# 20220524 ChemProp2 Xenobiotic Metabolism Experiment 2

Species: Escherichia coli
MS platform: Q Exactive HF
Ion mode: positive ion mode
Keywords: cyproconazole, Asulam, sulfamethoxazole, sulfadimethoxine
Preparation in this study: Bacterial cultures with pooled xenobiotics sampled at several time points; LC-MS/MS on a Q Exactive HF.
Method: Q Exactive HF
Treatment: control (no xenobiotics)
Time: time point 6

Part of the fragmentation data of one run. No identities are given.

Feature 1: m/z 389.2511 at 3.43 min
68.9280 27
86.0291 34
133.9325 31
303.3288 56
389.2509 999

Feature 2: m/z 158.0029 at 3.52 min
72.0814 51
78.9976 88
97.0080 374
106.9922 213
113.0599 39
125.0026 999
148.0185 35

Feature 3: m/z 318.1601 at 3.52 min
121.0650 65
136.8226 32
198.1025 76
210.1014 54
211.1093 70
224.8009 70
245.7693 41
300.1136 230
318.1601 999

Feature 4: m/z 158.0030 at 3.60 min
72.0815 45
78.9976 97
97.0080 367
106.9922 239
113.0602 46
125.0026 999
148.0182 39

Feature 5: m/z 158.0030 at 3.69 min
72.0815 47
78.9976 88
97.0080 347
106.9923 232
113.0599 41
125.0026 999
148.0186 42

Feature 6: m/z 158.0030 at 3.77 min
72.0815 44
78.9975 85
97.0080 347
106.9922 205
113.0600 46
125.0026 999
148.0182 47

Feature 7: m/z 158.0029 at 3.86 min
72.0814 43
78.9975 89
97.0079 373
106.9922 234
113.0602 42
125.0026 999
130.0651 20
148.0190 37

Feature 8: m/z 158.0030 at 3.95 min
72.0814 44
78.9976 82
97.0079 360
106.9922 232
113.0601 47
125.0026 999
148.0177 34

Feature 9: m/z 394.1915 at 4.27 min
61.0540 50
70.0128 47
184.7783 58
219.2142 370
245.1071 999
273.1008 112
303.3247 78
314.1832 46

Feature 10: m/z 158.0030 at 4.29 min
57.0705 26
72.0813 48
78.9976 86
97.0080 353
102.0914 54
106.9923 211
113.0601 45
125.0026 999
148.0182 36

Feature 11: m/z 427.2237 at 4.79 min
65.0139 51
69.8803 55
224.7883 122
280.1446 59
297.1595 107
305.0186 65
353.1471 62
427.2234 999

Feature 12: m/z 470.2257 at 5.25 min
62.9823 73
94.9090 28
124.9374 174
167.9797 405
223.8541 75
409.1093 33
409.1721 999
427.1783 33
435.2316 33
470.2206 174

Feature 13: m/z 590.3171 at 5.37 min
57.0705 111
74.0970 999
275.3336 37
315.3797 36

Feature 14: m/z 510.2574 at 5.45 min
124.9376 936
142.9479 218
167.9798 999
176.9912 59
185.9903 448
203.9999 54
303.3213 87
449.2052 367
467.2173 249
510.2569 870

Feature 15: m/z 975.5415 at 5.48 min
124.9377 190
142.9478 49
167.9797 369
185.9899 146
303.3154 78
325.2723 29
449.2041 198
467.2177 129
510.2565 999
723.9608 27

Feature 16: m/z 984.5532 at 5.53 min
120.9658 161
164.0077 123
195.0029 598
218.2432 360
303.3148 80
325.2725 351
427.2197 206
445.2321 999
488.2745 409
519.2684 140

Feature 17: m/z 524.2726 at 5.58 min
62.9824 46
124.9377 794
142.9481 215
167.9797 999
185.9903 340
198.9740 47
303.3244 58
463.2182 304
481.2308 172
524.2717 915

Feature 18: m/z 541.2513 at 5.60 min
124.9379 78
198.9743 953
220.0895 92
303.3352 22
449.2038 999
541.2509 205

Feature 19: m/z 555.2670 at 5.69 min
124.9377 70
198.9741 999
216.9848 97
463.2182 182
555.2659 199

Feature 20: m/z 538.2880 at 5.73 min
124.9375 858
142.9478 149
167.9800 899
185.9903 407
198.9750 57
219.1802 426
477.2326 326
495.2429 202
508.4758 65
538.2876 999

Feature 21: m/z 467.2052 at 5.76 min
62.9824 359
198.9647 994
198.9856 45
224.9454 34
242.9545 415
303.3301 36
311.0895 502
326.2767 133
355.0799 833
467.2042 999

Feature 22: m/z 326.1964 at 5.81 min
153.0031 111
155.0189 177
171.0139 999
194.0301 39
219.0869 39
220.2626 65
221.1022 131
237.0715 28
237.0972 438
303.1804 199

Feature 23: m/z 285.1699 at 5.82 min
153.0032 96
155.0189 201
171.0138 999
194.0303 29
221.1016 58
224.8300 25
237.0971 174

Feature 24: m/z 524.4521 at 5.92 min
57.0705 99
74.0970 999
217.7617 48
217.7882 160
303.3345 31
383.3178 27
421.4524 20

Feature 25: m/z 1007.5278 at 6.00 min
80.9481 30
138.9545 33
217.9023 142
217.9296 182
303.3116 39
303.3466 46
305.0197 28
523.2457 999
790.9489 41

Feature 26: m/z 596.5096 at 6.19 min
57.0706 91
74.0970 999
140.0160 37
218.1739 114
218.2004 282
221.7747 34
261.0480 41
303.3434 51
362.9767 47
405.9343 37

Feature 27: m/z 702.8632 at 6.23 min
90.9771 696
158.9642 549
226.9513 999
303.3411 49
362.9259 43

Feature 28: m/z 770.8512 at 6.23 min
78.1105 34
90.9771 544
158.9639 507
217.9762 246
218.0029 104
226.9514 999
294.9354 34
303.3216 53
362.9256 85
430.9163 43

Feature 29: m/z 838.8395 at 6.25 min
90.9771 538
138.8553 49
158.9642 552
224.8532 64
224.8750 86
226.9514 999
246.7571 60
294.9364 58
362.9245 172
428.3706 49

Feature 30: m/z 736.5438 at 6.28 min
57.0706 128
74.0970 999
183.0947 57
222.1664 44
288.0844 60
303.3260 107
383.1387 53
403.0511 46
439.2026 58
